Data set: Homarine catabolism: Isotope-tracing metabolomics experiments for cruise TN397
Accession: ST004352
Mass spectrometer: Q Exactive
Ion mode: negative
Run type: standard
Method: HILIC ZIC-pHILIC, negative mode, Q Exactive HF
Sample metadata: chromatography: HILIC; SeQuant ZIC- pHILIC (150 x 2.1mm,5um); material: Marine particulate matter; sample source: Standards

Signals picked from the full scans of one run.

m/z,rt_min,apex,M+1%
93.0196,5.07,4.9e4,-
61.0270,5.08,1.2e5,-
194.9056,5.08,7.8e4,-
266.0897,5.10,4.5e5,14
595.1427,5.10,7.9e4,-
157.0115,5.10,6.0e4,-
146.0544,5.10,4.9e4,-
179.0569,5.10,4.8e4,-
63.9994,5.11,1.2e5,-
141.9367,5.11,5.7e4,-
144.0658,5.11,4.9e4,-
135.0434,5.13,1.7e5,-
143.0354,5.13,7.2e4,-
119.0479,5.13,5.8e4,-
196.0625,5.13,5.7e4,-
203.0934,5.13,5.2e4,-
71.0127,5.13,4.7e4,-
151.0505,5.13,4.3e4,-
78.9657,5.13,4.1e4,-
114.9351,5.14,9.5e4,-
213.0888,5.14,6.9e4,-
129.0548,5.14,4.9e4,-
201.0778,5.16,7.9e4,-
174.0666,5.16,7.1e4,-
188.0573,5.16,7.0e4,-
61.0043,5.18,7.8e4,-
80.9157,5.19,4.8e4,-
249.1781,5.19,4.6e4,-
477.1778,5.21,6.7e4,-
100.0029,5.21,5.9e4,-
115.0059,5.21,4.4e4,-
61.9982,5.22,1.4e5,-
117.0910,5.24,6.2e4,-
222.9699,5.24,5.8e4,-
248.9008,5.24,5.1e4,-
61.0024,5.25,1.5e5,-
76.9868,5.27,2.7e5,-
84.0444,5.27,8.7e4,-
114.0550,5.27,4.4e4,-
114.9352,5.28,1.1e5,-
155.0356,5.28,5.9e4,-
189.0889,5.28,5.1e4,-
68.0243,5.30,8.7e4,-
138.9430,5.30,6.5e4,-
117.0194,5.31,9.4e4,-
112.9845,5.31,5.5e4,-
213.0737,5.33,1.1e5,-
78.9177,5.33,5.0e4,-
226.9536,5.33,4.8e4,-
115.0139,5.33,4.2e4,-
136.9475,5.34,1.4e5,-
131.0435,5.34,6.4e4,-
157.0115,5.34,6.1e4,-
72.9919,5.36,6.0e4,-
116.9334,5.37,5.7e4,-
93.0192,5.37,5.4e4,-
311.1690,5.37,4.6e4,-
134.0714,5.40,3.5e5,-
99.0189,5.40,2.9e5,-
108.0386,5.40,1.4e5,-
115.0503,5.40,1.3e5,-
73.0158,5.40,1.1e5,-
164.0459,5.40,9.2e4,-
137.0710,5.40,7.8e4,-
83.0433,5.40,7.1e4,-
150.0300,5.40,6.5e4,-
147.0304,5.40,6.3e4,-
119.0435,5.40,6.3e4,-
136.9413,5.40,5.2e4,-
116.0244,5.42,2.9e5,-
165.0187,5.42,7.2e4,-
203.0933,5.42,6.3e4,-
248.7660,5.45,8.1e4,-
96.0192,5.45,5.7e4,-
117.9276,5.45,5.6e4,-
87.0188,5.45,5.5e4,-
82.9598,5.45,4.2e4,-
77.9685,5.46,9.0e4,-
138.9400,5.46,8.9e4,-
238.1278,5.46,6.6e4,-
78.9657,5.46,5.7e4,-
61.9695,5.46,5.3e4,-
110.0714,5.46,5.0e4,-
123.0666,5.48,2.1e5,-
137.0540,5.48,5.7e4,-
198.0782,5.49,1.9e5,-
117.0377,5.49,1.2e5,-
155.0356,5.49,8.9e4,-
105.9823,5.49,7.3e4,-
239.1399,5.49,4.7e4,-
222.9699,5.49,4.2e4,-
157.0512,5.51,4.0e5,-
76.0028,5.51,1.1e5,-
117.0196,5.51,9.8e4,-
99.0553,5.51,7.2e4,-
123.0302,5.51,5.3e4,-
150.0665,5.52,4.5e5,-
93.0083,5.52,3.9e5,-
67.0289,5.52,3.7e5,-
138.0664,5.52,3.7e5,-
65.9974,5.52,3.5e5,-
108.0192,5.52,3.5e5,-
69.0082,5.52,2.9e5,-
104.0244,5.52,2.7e5,-
84.0192,5.52,2.0e5,-
98.0349,5.52,1.4e5,-
94.0399,5.52,1.4e5,-
110.0430,5.52,1.3e5,-
109.0509,5.52,1.2e5,-
84.0444,5.52,9.5e4,-
211.0735,5.52,9.4e4,-
80.0243,5.52,8.6e4,-
117.0448,5.52,8.1e4,-
96.0444,5.52,7.1e4,-
125.0711,5.52,6.8e4,-
106.0969,5.52,5.1e4,-
80.9157,5.54,6.1e4,-
78.9177,5.56,4.6e4,-
135.0667,5.60,4.7e5,-
186.0780,5.60,4.0e5,-
177.0776,5.60,3.8e5,-
149.0460,5.60,3.7e5,-
162.0666,5.60,3.4e5,-
172.0622,5.60,3.4e5,-
189.0777,5.60,3.3e5,-
121.0397,5.60,3.1e5,-
161.0826,5.60,2.5e5,-
162.0778,5.60,2.5e5,-
202.0731,5.60,2.5e5,-
187.0620,5.60,2.5e5,-
119.0241,5.60,2.4e5,-
160.0509,5.60,2.2e5,-
213.0891,5.60,2.2e5,-
119.0605,5.60,2.1e5,-
133.0398,5.60,2.1e5,-
200.0937,5.60,2.0e5,-
160.0621,5.60,2.0e5,-
112.0506,5.60,1.9e5,-
95.0603,5.60,1.9e5,-
173.0462,5.60,1.9e5,-
146.0351,5.60,1.9e5,-
190.0729,5.60,1.8e5,-
151.0617,5.60,1.8e5,-
174.0779,5.60,1.7e5,-
152.0458,5.60,1.6e5,-
158.0465,5.60,1.6e5,-
179.0570,5.60,1.6e5,-
93.0196,5.60,1.6e5,-
137.0459,5.60,1.5e5,-
164.0823,5.60,1.5e5,-
117.0195,5.60,1.4e5,-
149.0826,5.60,1.4e5,-
140.0456,5.60,1.4e5,-
204.0888,5.60,1.4e5,-
146.0463,5.60,1.4e5,-
143.0355,5.60,1.3e5,-
122.0714,5.60,1.3e5,-
112.0395,5.60,1.3e5,-
147.0305,5.60,1.2e5,-
139.0504,5.60,1.2e5,-
188.0574,5.60,1.1e5,-
187.0732,5.60,1.1e5,-
218.1046,5.60,1.0e5,-
201.0889,5.60,1.0e5,-
115.0291,5.60,1.0e5,-
123.0190,5.60,9.9e4,-
176.0572,5.60,9.8e4,-
178.0729,5.60,9.8e4,-
176.0824,5.60,9.5e4,-
228.0889,5.60,8.8e4,-
108.0445,5.60,8.5e4,-
126.0664,5.60,8.1e4,-
152.0821,5.60,7.6e4,-
139.0616,5.60,6.3e4,-
111.9364,5.62,8.7e4,-
201.0779,5.63,1.2e5,-
119.0354,5.63,1.0e5,-
169.0514,5.63,7.5e4,-
117.9277,5.63,5.7e4,-
215.0094,5.63,4.7e4,-
227.2017,5.63,4.3e4,-
174.0667,5.66,1.0e5,-
93.0276,5.66,6.3e4,-
114.9351,5.68,8.9e4,-
154.9466,5.68,6.9e4,-
171.1383,5.69,7.9e4,-
94.0036,5.69,7.4e4,-
141.9368,5.72,6.4e4,-
82.9599,5.72,6.4e4,-
61.0271,5.74,1.3e5,-
112.9845,5.75,4.5e4,-
164.0458,5.77,6.1e4,-
100.0029,5.77,6.1e4,-
134.0545,5.77,5.5e4,-
159.0669,5.78,4.8e5,-
118.0401,5.78,4.7e5,-
89.0134,5.78,2.5e5,-
134.0589,5.78,1.3e5,-
203.0934,5.78,7.5e4,-
230.1046,5.78,4.8e4,-
92.0324,5.80,1.5e5,-
61.0363,5.80,1.4e5,-
68.0243,5.80,6.6e4,-
103.0290,5.80,5.1e4,-
157.0116,5.81,5.6e4,-
109.9409,5.83,2.0e5,-
114.9352,5.83,8.4e4,-
165.0187,5.84,5.5e4,-
107.0240,5.86,3.4e5,-
134.0714,5.86,2.7e5,-
238.1279,5.86,5.9e4,-
119.0354,5.87,9.3e4,-
83.0433,5.87,7.2e4,-
174.0666,5.89,7.5e4,-
224.9165,5.89,7.2e4,-
126.0664,5.89,5.5e4,-
139.9372,5.90,2.0e5,-
213.0736,5.90,8.7e4,-
213.0889,5.92,1.2e5,-
120.0193,5.92,1.0e5,-
80.0242,5.92,8.6e4,-
94.0036,5.92,8.5e4,-
176.0824,5.92,7.2e4,-
132.0387,5.92,5.8e4,-
223.0738,5.92,5.0e4,-
108.0448,5.92,4.7e4,-
122.9748,5.93,1.0e5,-
155.0356,5.93,7.0e4,-
105.9827,5.93,6.1e4,-
250.9902,5.95,9.0e4,-
298.9569,5.95,7.7e4,-
249.1820,5.95,7.2e4,-
152.0821,5.95,6.0e4,-
227.2017,5.95,5.8e4,-
101.0345,5.95,5.7e4,-
130.0500,5.95,5.3e4,-
454.0451,5.95,5.2e4,-
239.1130,5.95,5.0e4,-
79.9562,5.97,3.2e5,-
125.9898,5.97,1.8e5,-
201.0780,5.97,5.7e4,-
116.9334,5.97,5.7e4,-
76.9868,5.98,3.4e5,-
418.1029,5.98,3.3e5,-
61.0269,5.98,9.8e4,-
336.0797,6.00,1.0e5,-
336.3277,6.00,7.3e4,-
106.9798,6.01,2.6e5,-
203.0933,6.01,6.7e4,-
106.0974,6.01,5.1e4,-
248.7662,6.03,8.3e4,-
158.0716,6.03,8.2e4,-
147.0304,6.03,7.1e4,-
187.0733,6.03,7.0e4,-
80.9157,6.03,6.7e4,-
221.1546,6.03,5.8e4,-
211.9120,6.03,5.4e4,-
419.1063,6.03,4.6e4,-
125.0637,6.03,4.5e4,-
61.0045,6.04,9.0e4,-
138.0187,6.06,1.1e5,-
72.9919,6.06,6.2e4,-
222.9699,6.06,6.1e4,-
115.0058,6.06,4.5e4,-
210.0783,6.09,1.1e5,-
183.0671,6.09,8.1e4,-
146.0544,6.09,6.7e4,-
143.0354,6.09,6.7e4,-
227.1051,6.09,4.5e4,-
126.0299,6.09,4.2e4,-
84.0079,6.10,2.2e5,-
110.0713,6.10,5.1e4,-
96.0444,6.10,4.8e4,-
137.0710,6.10,4.6e4,-
61.0029,6.12,1.1e5,-
230.1046,6.12,6.1e4,-
473.2827,6.12,4.6e4,-
61.0174,6.13,4.2e5,-
248.7666,6.13,5.0e4,-
199.1700,6.15,6.6e4,-
171.1384,6.15,6.4e4,-
116.9334,6.15,4.5e4,-
114.9352,6.19,1.0e5,-
239.1400,6.19,7.7e4,-
249.0454,6.19,5.0e4,-
82.9598,6.19,4.4e4,-
91.0389,6.21,9.7e4,-
108.9954,6.21,4.7e4,-
61.0270,6.22,8.0e4,-
94.0035,6.22,6.1e4,-
201.0778,6.22,5.3e4,-
100.0029,6.24,5.6e4,-
211.0735,6.24,5.1e4,-
158.0352,6.24,4.4e4,-
136.0395,6.25,3.8e5,14
115.0291,6.25,8.5e4,-
199.0736,6.25,8.4e4,-
176.0572,6.25,6.2e4,-
179.0568,6.25,6.1e4,-
189.0890,6.25,5.2e4,-
99.0553,6.25,5.1e4,-
126.0300,6.25,4.7e4,-
136.9413,6.25,4.3e4,-
177.0410,6.27,4.7e4,-
191.0570,6.27,4.6e4,-
134.0544,6.27,4.3e4,-
96.0192,6.27,4.2e4,-
83.0433,6.30,6.4e4,-
149.0825,6.31,6.7e4,-
178.0616,6.31,4.7e4,-
137.9857,6.31,4.3e4,-
151.0505,6.33,5.4e4,-
93.0195,6.33,4.9e4,-
137.0710,6.33,4.4e4,-
61.0165,6.34,4.8e5,-
61.0174,6.34,3.6e5,-
213.0890,6.34,8.3e4,-
68.0242,6.34,6.3e4,-
71.0127,6.34,5.2e4,-
311.1691,6.34,4.3e4,-
79.0290,6.36,9.5e4,-
215.0094,6.37,4.2e4,-
125.0540,6.39,1.2e5,-
210.0784,6.39,7.5e4,-
82.9598,6.39,6.3e4,-
78.9177,6.39,4.8e4,-
61.0268,6.40,9.9e4,-
369.0612,6.42,9.8e4,-
248.7661,6.42,5.7e4,-
473.2832,6.42,4.6e4,-
213.0736,6.43,1.1e5,-
136.9905,6.43,8.1e4,-
85.0283,6.45,3.1e5,-
112.0223,6.45,1.0e5,-
96.0444,6.45,6.9e4,-
61.0021,6.46,1.7e5,-
213.0890,6.46,9.5e4,-
80.0242,6.46,5.8e4,-
138.9430,6.46,5.6e4,-
196.0624,6.46,5.4e4,-
154.0614,6.46,4.8e4,-
134.0463,6.48,1.4e5,-
89.0233,6.49,4.6e5,-
114.9351,6.49,9.4e4,-
152.0345,6.49,6.1e4,-
129.0548,6.49,4.9e4,-
61.0174,6.51,4.1e5,-
536.1738,6.51,1.7e5,-
110.0237,6.51,1.0e5,-
487.1321,6.52,5.9e4,-
201.0778,6.52,5.8e4,-
117.0447,6.52,5.3e4,-
116.9334,6.52,4.9e4,-
132.0194,6.52,4.9e4,-
176.0825,6.52,4.3e4,-
306.0582,6.54,4.9e5,14
279.0392,6.54,1.7e5,-
142.0501,6.55,1.1e5,-
585.2157,6.55,7.9e4,-
165.0187,6.55,5.4e4,-
61.0049,6.58,7.6e4,-
466.0702,6.58,4.2e4,-
213.0891,6.60,9.1e4,-
121.0590,6.60,7.7e4,-
137.9858,6.60,6.5e4,-
355.0999,6.63,8.2e4,-
114.9352,6.63,7.2e4,-
281.0364,6.63,6.8e4,-
61.0270,6.65,9.6e4,-
61.2216,6.65,5.4e4,-
99.0553,6.65,4.6e4,-
213.0738,6.66,9.5e4,-
90.9702,6.66,4.2e4,-
169.0976,6.68,2.4e5,-
293.1076,6.68,1.8e5,-
322.9887,6.69,9.3e4,-
90.0087,6.72,2.6e5,-
185.0826,6.72,9.3e4,-
79.0290,6.72,8.6e4,-
109.0509,6.72,8.2e4,-
136.0274,6.72,7.7e4,-
84.0443,6.72,7.2e4,-
156.0560,6.72,6.6e4,-
226.9461,6.72,5.5e4,-
146.0463,6.72,4.6e4,-
66.0085,6.74,3.8e5,-
76.9869,6.74,3.7e5,-
159.0669,6.74,3.7e5,-
177.0776,6.74,2.8e5,-
175.0619,6.74,2.8e5,-
135.0667,6.74,2.6e5,-
108.0192,6.74,2.5e5,-
160.0622,6.74,2.1e5,-
161.0462,6.74,2.0e5,-
189.0777,6.74,1.9e5,-
172.0622,6.74,1.8e5,-
216.0889,6.74,1.5e5,-
110.0430,6.74,1.4e5,-
137.0347,6.74,1.4e5,-
174.0779,6.74,1.2e5,-
